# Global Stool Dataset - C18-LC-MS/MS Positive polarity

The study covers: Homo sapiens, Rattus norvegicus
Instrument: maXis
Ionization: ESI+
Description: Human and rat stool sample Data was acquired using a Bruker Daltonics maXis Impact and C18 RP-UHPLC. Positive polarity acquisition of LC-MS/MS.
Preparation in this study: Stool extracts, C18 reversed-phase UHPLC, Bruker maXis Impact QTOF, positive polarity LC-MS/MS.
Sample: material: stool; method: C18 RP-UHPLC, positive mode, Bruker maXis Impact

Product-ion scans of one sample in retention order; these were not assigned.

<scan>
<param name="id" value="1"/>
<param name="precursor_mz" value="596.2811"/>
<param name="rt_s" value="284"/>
<m_z>180.1025 274.0869 292.0991 293.1010 294.0973</m_z>
<int>107 50 999 146 62</int>
</scan>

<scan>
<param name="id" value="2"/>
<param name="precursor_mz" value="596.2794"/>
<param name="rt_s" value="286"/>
<m_z>180.1027 258.1103 274.0869 290.1350 292.0984 293.1002 294.0963 345.1832 472.2491</m_z>
<int>172 53 50 62 999 133 59 55 85</int>
</scan>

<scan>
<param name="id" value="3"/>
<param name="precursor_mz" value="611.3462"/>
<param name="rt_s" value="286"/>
<m_z>180.1028 306.1142 343.1674 344.1747 345.1835 346.1841 466.2353 468.2517 470.2691 471.2720 486.2641 487.2660 609.3331 611.3458</m_z>
<int>155 133 479 684 823 205 116 121 695 241 607 197 287 999</int>
</scan>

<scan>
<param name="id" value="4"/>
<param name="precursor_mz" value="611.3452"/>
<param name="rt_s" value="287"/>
<m_z>180.1025 306.1133 343.1676 344.1736 345.1833 346.1848 468.2524 469.2584 470.2654 471.2701 486.2638 591.3207 609.3307 611.3455</m_z>
<int>289 176 712 841 999 159 268 208 511 237 652 170 465 968</int>
</scan>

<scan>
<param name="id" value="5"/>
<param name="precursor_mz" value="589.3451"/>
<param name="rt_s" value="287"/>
<m_z>120.0813 126.0911 133.0848 166.0866 169.1306 177.1140 180.1009 199.1836 215.1395 243.1278 263.1403 269.1263 298.1358 305.1893</m_z>
<int>384 307 413 362 329 241 999 338 229 227 276 229 265 470</int>
</scan>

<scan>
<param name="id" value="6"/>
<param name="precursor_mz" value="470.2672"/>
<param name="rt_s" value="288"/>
<m_z>126.0934 168.0787 168.1012 180.1015 187.1267 199.0955 207.0902 301.1660 329.1594 345.1835 346.1864 347.1730 348.1758 470.2665</m_z>
<int>63 52 70 131 42 56 57 45 61 299 150 999 168 64</int>
</scan>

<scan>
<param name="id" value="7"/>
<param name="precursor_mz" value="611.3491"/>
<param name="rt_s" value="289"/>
<m_z>142.0870 166.0867 180.1026 306.1133 344.1742 345.1833 346.1851 470.2680 471.2697 472.2727 486.2623 487.2657 609.3294 611.3475</m_z>
<int>52 86 130 101 87 805 175 992 261 76 699 211 46 999</int>
</scan>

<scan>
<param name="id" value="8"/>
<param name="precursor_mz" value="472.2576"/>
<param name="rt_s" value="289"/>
<m_z>180.1028 182.0914 207.0910 208.0939 235.0962 301.1682 303.1740 329.1597 345.1811 347.1731 348.1775 351.1239 430.2232 472.2610</m_z>
<int>196 96 227 67 54 98 66 42 56 999 209 43 68 210</int>
</scan>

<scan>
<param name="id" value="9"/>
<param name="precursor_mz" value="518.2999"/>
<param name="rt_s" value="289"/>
<m_z>120.0791 178.0969 180.1028 196.1091 197.1112 208.1065 214.1180 226.1189 227.1218 236.1466 303.1681 334.2001 486.2749 518.2987</m_z>
<int>71 215 239 962 161 139 132 999 177 87 91 74 145 271</int>
</scan>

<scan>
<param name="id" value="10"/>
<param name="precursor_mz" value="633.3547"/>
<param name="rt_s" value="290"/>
<m_z>120.0823 133.0873 180.1019 181.1088 187.1060 329.1468 343.1647 344.1741 345.1743 393.2073 437.2325 630.3328 630.8373 631.3302</m_z>
<int>315 623 894 310 335 318 666 863 271 366 466 999 687 401</int>
</scan>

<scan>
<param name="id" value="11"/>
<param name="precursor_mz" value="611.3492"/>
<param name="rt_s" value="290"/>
<m_z>166.0873 180.1019 306.1094 344.1747 345.1832 346.1843 470.2678 471.2702 472.2722 484.2466 486.2625 487.2660 609.3268 611.3464</m_z>
<int>82 132 82 74 983 263 999 330 98 74 651 220 96 773</int>
</scan>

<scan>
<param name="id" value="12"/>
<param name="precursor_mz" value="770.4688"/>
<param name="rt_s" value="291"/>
<m_z>155.0669 180.1013 187.1049 229.1559 230.1553 293.1852 305.1865 330.2045 342.2049 411.2284 430.3316 491.2776 524.3176 542.3150</m_z>
<int>359 926 315 999 328 298 406 382 940 309 549 421 340 640</int>
</scan>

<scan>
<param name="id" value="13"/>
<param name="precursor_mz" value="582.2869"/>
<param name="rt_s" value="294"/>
<m_z>180.1022 181.1057 278.1060 305.1873</m_z>
<int>999 120 230 80</int>
</scan>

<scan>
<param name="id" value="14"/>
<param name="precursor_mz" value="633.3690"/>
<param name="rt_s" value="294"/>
<m_z>133.0860 168.1010 177.1090 180.1025 213.1604 257.1317 320.1591 343.1656 344.1743 345.1753 357.1859 468.2543 469.2621 512.2440</m_z>
<int>385 178 155 417 216 142 151 704 999 167 151 182 164 168</int>
</scan>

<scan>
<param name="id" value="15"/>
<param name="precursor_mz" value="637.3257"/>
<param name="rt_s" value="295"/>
<m_z>343.1673 344.1745 345.1772 468.2512 469.2594 470.2631 512.2408 513.2422 637.3283</m_z>
<int>349 999 225 57 171 72 126 58 314</int>
</scan>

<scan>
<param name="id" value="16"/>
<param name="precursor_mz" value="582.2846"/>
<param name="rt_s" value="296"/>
<m_z>126.0923 180.1020 181.1058 278.1053 305.1844</m_z>
<int>61 999 118 208 78</int>
</scan>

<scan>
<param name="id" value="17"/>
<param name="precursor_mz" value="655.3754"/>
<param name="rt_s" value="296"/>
<m_z>126.0896 131.0702 133.0854 134.0908 177.1092 180.1021 181.1062 195.1234 199.0976 243.1267 303.1732 305.1825 345.1818 652.3363</m_z>
<int>339 286 999 338 642 649 217 217 359 248 242 377 235 331</int>
</scan>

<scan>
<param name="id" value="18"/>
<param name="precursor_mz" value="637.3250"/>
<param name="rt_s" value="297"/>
<m_z>180.1026 343.1673 344.1736 345.1776 468.2468 469.2604 470.2656 510.2258 511.2281 512.2404 513.2396 635.3109 637.3260</m_z>
<int>84 434 999 276 52 137 69 291 105 139 46 75 291</int>
</scan>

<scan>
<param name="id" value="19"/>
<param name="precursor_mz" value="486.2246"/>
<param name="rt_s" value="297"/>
<m_z>108.0441 138.0919 168.0659 180.1013 182.0818 196.1088 289.1197 304.1202 345.1448 346.1458 349.1411 350.1455 361.1883 362.1906</m_z>
<int>113 343 542 159 365 247 140 125 750 135 500 131 999 235</int>
</scan>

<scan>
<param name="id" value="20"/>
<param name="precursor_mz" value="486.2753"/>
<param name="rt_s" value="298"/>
<m_z>178.0984 182.0916 196.1101 343.1801 345.1464 361.1904 362.1939 363.1963 486.2758</m_z>
<int>52 53 79 82 144 999 254 41 252</int>
</scan>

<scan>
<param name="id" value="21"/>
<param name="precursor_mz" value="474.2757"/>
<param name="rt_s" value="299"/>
<m_z>136.0874 170.0927 180.1022 182.0936 183.0959 346.1336 474.2737</m_z>
<int>167 69 89 999 92 55 145</int>
</scan>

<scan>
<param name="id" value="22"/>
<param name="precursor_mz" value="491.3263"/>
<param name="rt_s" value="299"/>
<m_z>120.0817 128.0721 178.0972 180.1021 185.1660 196.1076 213.1624 271.0988 279.1681 345.1478 346.1445 347.1464 474.3617 475.3658</m_z>
<int>243 124 77 197 201 119 80 57 91 258 146 54 999 274</int>
</scan>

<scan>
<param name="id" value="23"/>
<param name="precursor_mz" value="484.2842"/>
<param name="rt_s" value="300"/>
<m_z>126.0916 180.1031 343.1760 345.1473 359.1993 360.2029 361.1901 362.1933 484.2868</m_z>
<int>41 72 45 70 999 242 422 84 249</int>
</scan>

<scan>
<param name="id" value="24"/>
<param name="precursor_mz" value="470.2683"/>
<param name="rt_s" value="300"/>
<m_z>126.0922 166.0869 178.0862 180.1021 182.0938 285.1610 327.1721 344.1745 345.1838 346.1863 470.2689</m_z>
<int>47 242 47 105 54 77 51 88 999 212 446</int>
</scan>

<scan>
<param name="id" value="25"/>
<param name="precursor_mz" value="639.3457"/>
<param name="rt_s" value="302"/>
<m_z>166.0868 180.1027 345.1850 346.1869 470.2703 471.2730 472.2741 514.2604 515.2629 639.3467</m_z>
<int>31 34 616 115 637 187 35 425 151 999</int>
</scan>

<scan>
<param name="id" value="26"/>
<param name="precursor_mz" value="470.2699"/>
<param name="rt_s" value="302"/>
<m_z>120.0832 126.0928 166.0849 180.1029 285.1595 343.1685 344.1747 345.1830 346.1301 346.1862 347.1312 347.1806 468.2554 470.2675</m_z>
<int>58 87 172 174 106 98 636 999 197 191 73 68 73 277</int>
</scan>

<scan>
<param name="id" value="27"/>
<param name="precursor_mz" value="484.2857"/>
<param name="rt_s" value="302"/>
<m_z>110.0728 166.0897 168.1014 178.0997 180.1018 184.1088 196.1090 238.0840 253.1008 345.1482 359.1993 360.1997 361.1905 484.2893</m_z>
<int>85 60 51 314 109 65 999 46 224 70 355 89 191 93</int>
</scan>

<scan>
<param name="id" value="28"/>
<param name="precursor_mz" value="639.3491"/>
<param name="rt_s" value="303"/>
<m_z>166.0882 170.0830 180.1038 345.1860 346.1890 470.2717 471.2752 472.2758 514.2618 515.2646 639.3491</m_z>
<int>48 45 43 916 182 844 280 51 597 205 999</int>
</scan>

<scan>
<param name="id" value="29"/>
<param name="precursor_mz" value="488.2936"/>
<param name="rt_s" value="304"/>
<m_z>110.0731 178.0995 179.1010 180.1038 184.1096 196.1105 197.1125 488.2932</m_z>
<int>59 296 41 50 77 999 126 182</int>
</scan>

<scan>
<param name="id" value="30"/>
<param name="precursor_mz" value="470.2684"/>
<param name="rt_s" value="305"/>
<m_z>126.0922 166.0867 180.1024 285.1611 344.1747 345.1837 346.1862 470.2687</m_z>
<int>48 109 55 53 59 999 238 584</int>
</scan>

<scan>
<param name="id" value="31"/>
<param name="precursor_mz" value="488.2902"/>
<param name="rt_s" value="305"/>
<m_z>110.0717 168.1017 178.0983 179.1000 180.1024 184.1077 196.1089 197.1102 345.1465 346.1517 488.2902</m_z>
<int>53 42 294 58 66 60 999 113 138 50 157</int>
</scan>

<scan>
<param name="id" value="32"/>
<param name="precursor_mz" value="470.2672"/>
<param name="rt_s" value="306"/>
<m_z>126.0919 166.0872 180.1023 285.1612 344.1735 345.1824 346.1852 347.1874 470.2670</m_z>
<int>56 118 54 70 71 999 262 43 444</int>
</scan>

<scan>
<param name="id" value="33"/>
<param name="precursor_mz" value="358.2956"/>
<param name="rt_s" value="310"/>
<m_z>120.0772 170.1502 171.1614 180.0996 186.1424 188.0786 188.1673 216.1953 217.1979 229.1167 238.1401 267.1183 340.1822 358.2950</m_z>
<int>68 79 51 68 58 54 81 108 67 55 69 60 52 999</int>
</scan>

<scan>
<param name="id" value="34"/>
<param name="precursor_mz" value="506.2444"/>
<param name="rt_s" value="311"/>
<m_z>116.0689 156.0589 166.0867 180.1014 181.1039 202.0642 203.0653 204.0636 210.1237 308.1391 363.1304 381.1423 382.1497 503.2469</m_z>
<int>75 285 75 878 75 999 129 94 96 63 59 214 62 70</int>
</scan>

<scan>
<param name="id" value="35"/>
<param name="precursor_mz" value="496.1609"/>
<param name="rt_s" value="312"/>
<m_z>120.0826 126.0919 137.0587 166.0858 167.0852 168.1022 175.0737 180.1014 181.1059 184.0717 194.1150 206.0883 259.0938 271.0898</m_z>
<int>226 225 214 164 162 316 314 999 213 224 214 199 656 166</int>
</scan>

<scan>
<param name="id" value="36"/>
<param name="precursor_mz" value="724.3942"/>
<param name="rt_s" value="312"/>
<m_z>180.1018 307.1281 309.1409 345.1765 346.1884 472.2158 473.2104 474.2242 475.2265 599.3086 600.3122 601.3093 722.3812 724.3942</m_z>
<int>112 70 44 46 34 55 121 349 112 663 205 75 98 999</int>
</scan>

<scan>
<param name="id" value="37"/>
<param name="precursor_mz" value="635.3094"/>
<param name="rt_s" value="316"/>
<m_z>343.1290 344.1330 510.2253 511.2266 512.2314 635.3090</m_z>
<int>305 71 999 323 61 334</int>
</scan>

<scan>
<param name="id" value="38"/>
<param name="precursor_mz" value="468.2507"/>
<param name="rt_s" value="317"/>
<m_z>177.1011 180.1019 223.0851 242.1077 243.1156 244.1242 256.1249 258.1392 286.1349 362.1350 364.1119 390.1809 408.1386 432.1405</m_z>
<int>242 989 353 445 253 999 605 929 700 556 696 294 782 514</int>
</scan>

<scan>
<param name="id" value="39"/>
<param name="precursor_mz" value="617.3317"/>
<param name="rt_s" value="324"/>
<m_z>180.1019 190.0861 202.0824 315.1669 323.1682 327.1707 345.1904 367.1630 470.2702 476.2536 492.2449 493.2537 615.3327 617.3313</m_z>
<int>611 311 427 445 198 258 179 315 259 190 585 189 225 999</int>
</scan>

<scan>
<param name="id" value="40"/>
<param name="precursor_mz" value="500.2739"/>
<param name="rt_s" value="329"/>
<m_z>108.0845 120.0836 159.0879 168.0979 180.1023 206.1174 305.1921 314.1272 317.1065 329.1510 343.1621 345.1404 361.1470 375.1908</m_z>
<int>141 166 133 268 999 281 135 177 245 131 142 207 145 130</int>
</scan>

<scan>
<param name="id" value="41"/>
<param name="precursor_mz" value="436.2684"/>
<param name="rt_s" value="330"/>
<m_z>123.0543 124.0390 127.0516 166.0868 171.1003 180.0968 191.0754 192.0818 207.0904 208.0878 223.0873 235.1001 313.1366 434.2506</m_z>
<int>112 999 104 75 66 146 58 96 348 61 79 62 67 54</int>
</scan>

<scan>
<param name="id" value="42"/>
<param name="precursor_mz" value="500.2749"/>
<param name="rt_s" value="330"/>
<m_z>120.0791 126.0929 157.0935 168.1029 178.0911 180.0996 206.1169 208.0987 210.1127 317.1089 345.1488 357.1752 361.1396 375.1890</m_z>
<int>237 219 228 314 210 999 376 282 207 241 360 217 226 291</int>
</scan>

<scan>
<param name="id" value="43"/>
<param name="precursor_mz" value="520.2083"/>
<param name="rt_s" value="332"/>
<m_z>166.0843 168.0995 180.1007 181.1017 206.1172 207.1215 228.0299 273.1601 375.1906 376.1900 378.1461 395.1266 398.2418 520.2109</m_z>
<int>387 302 999 346 420 225 327 176 211 163 216 197 391 286</int>
</scan>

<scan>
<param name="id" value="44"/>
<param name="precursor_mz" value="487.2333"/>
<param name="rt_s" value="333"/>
<m_z>105.0678 108.0809 151.0960 165.0571 166.0864 168.1011 180.1003 181.1048 233.1660 234.1577 299.1399 342.1329 345.1796 472.3401</m_z>
<int>270 345 249 245 508 663 999 288 229 260 251 379 322 880</int>
</scan>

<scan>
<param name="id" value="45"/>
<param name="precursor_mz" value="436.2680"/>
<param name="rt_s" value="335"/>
<m_z>124.0393 125.0425 125.0949 127.0500 167.0346 171.1022 180.0770 180.0981 192.0756 206.0821 207.0912 208.0940 223.0822 314.1898</m_z>
<int>999 82 119 75 65 52 115 87 85 109 713 65 68 63</int>
</scan>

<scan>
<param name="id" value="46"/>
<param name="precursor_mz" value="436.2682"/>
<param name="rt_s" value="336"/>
<m_z>123.0559 124.0391 125.0420 127.0484 171.0661 180.1006 181.1018 196.0737 207.0898 208.0703 222.0778 223.0854 251.0898 436.2690</m_z>
<int>62 686 62 85 86 354 72 156 227 83 74 999 112 75</int>
</scan>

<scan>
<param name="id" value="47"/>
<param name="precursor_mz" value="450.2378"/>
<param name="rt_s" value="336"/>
<m_z>110.0705 128.0702 156.0747 168.1012 180.1008 207.0914 255.2080 310.1304 325.1538 326.1567 406.3012 429.3198 430.3287 431.3326</m_z>
<int>163 78 135 114 123 101 77 155 999 280 120 64 432 133</int>
</scan>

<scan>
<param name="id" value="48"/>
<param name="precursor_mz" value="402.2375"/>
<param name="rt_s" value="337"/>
<m_z>126.0927 150.0896 166.0837 168.1016 180.1012 257.1258 258.1125 259.1229 259.1486 260.1224 276.1201 325.1942 341.1861 386.2075</m_z>
<int>442 130 375 257 999 134 251 179 144 121 141 150 175 337</int>
</scan>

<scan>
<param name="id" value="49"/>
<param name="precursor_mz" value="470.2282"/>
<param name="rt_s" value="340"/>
<m_z>180.1006 287.1454 327.1308 345.1440 346.1475 347.1549</m_z>
<int>111 44 46 999 240 77</int>
</scan>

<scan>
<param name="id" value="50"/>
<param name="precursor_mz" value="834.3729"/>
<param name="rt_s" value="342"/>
<m_z>155.0712 180.1018 181.1039 305.1854 530.1962 531.2007</m_z>
<int>46 999 98 117 166 84</int>
</scan>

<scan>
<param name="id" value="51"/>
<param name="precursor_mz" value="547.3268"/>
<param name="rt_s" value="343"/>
<m_z>126.0909 180.1014 225.1361 271.1428 272.1501 273.1546 297.1594 298.1665 299.1711 420.2272 422.2432 423.2484 545.3102 547.3271</m_z>
<int>56 60 66 96 348 63 383 999 265 75 552 222 67 411</int>
</scan>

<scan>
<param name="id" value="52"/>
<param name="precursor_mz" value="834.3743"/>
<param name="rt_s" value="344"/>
<m_z>155.0688 168.1006 173.0822 180.1016 181.1033 182.1176 305.1815 307.2003 329.1801 390.2014 515.2821 529.2529 530.1931 593.3384</m_z>
<int>130 92 69 999 114 151 130 189 72 110 90 116 107 77</int>
</scan>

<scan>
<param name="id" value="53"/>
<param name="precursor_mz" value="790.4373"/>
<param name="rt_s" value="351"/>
<m_z>155.0713 168.0996 180.0993 181.0441 229.1533 357.1806 358.1855 359.1850 470.2722 483.2704 484.2752 485.2812 788.3728 790.4382</m_z>
<int>231 113 255 110 214 623 326 94 123 999 452 89 94 335</int>
</scan>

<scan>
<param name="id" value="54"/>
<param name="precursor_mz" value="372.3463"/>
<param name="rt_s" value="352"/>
<m_z>95.0860 166.0839 168.1017 184.2039 185.2112 198.1839 200.1986 202.2154 214.1742 216.1948 307.1169 315.1702 355.2639 372.3467</m_z>
<int>9 9 6 33 7 12 11 53 16 108 7 6 10 999</int>
</scan>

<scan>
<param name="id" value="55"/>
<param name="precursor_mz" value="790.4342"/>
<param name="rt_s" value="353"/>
<m_z>155.0683 180.1012 210.1154 293.1815 305.1850 357.1808 358.1867 470.2542 483.2709 484.2717 665.3568 758.4030 759.4315 790.4339</m_z>
<int>298 346 259 338 295 673 667 232 999 555 313 202 238 631</int>
</scan>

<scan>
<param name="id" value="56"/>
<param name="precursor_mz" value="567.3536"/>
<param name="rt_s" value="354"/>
<m_z>168.1002 180.1026 223.0566 299.1742 299.2113 300.1850 301.1703 423.2522 424.2549 547.3049 549.3423 550.3512 565.3665 567.3619</m_z>
<int>658 999 493 283 311 854 394 290 581 314 597 478 584 430</int>
</scan>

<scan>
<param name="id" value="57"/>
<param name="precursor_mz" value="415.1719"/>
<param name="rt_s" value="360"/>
<m_z>114.0669 126.0912 166.0843 167.0897 180.1017 185.0212 193.1161 204.1001 244.0328 245.0385 246.0403 298.1274 344.1714 415.1730</m_z>
<int>76 103 110 100 118 116 138 85 999 234 82 75 80 155</int>
</scan>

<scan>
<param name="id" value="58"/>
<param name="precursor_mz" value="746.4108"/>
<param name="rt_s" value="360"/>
<m_z>180.1014 293.1834 329.1487 330.1511 331.1645 442.2232 442.2350 442.2472 454.2324 455.2336 456.2401 621.3293 622.3325 746.4118</m_z>
<int>287 95 808 210 87 79 75 78 251 80 74 582 209 999</int>
</scan>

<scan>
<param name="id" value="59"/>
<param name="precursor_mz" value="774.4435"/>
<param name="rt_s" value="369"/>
<m_z>180.1011 296.1291 303.1677 345.1784 357.1801 358.1836 470.2628 471.2692 482.2649 483.2673 649.3590 650.3614 651.3636 774.4437</m_z>
<int>180 45 66 92 767 163 140 67 208 50 651 303 63 999</int>
</scan>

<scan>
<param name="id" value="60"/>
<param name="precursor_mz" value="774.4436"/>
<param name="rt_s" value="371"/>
<m_z>155.0691 180.1009 303.1676 335.1969 345.1845 357.1779 358.1898 467.2088 470.2585 482.2639 595.3468 649.3625 650.3671 774.4393</m_z>
<int>217 744 383 147 174 859 201 152 230 262 190 592 252 999</int>
</scan>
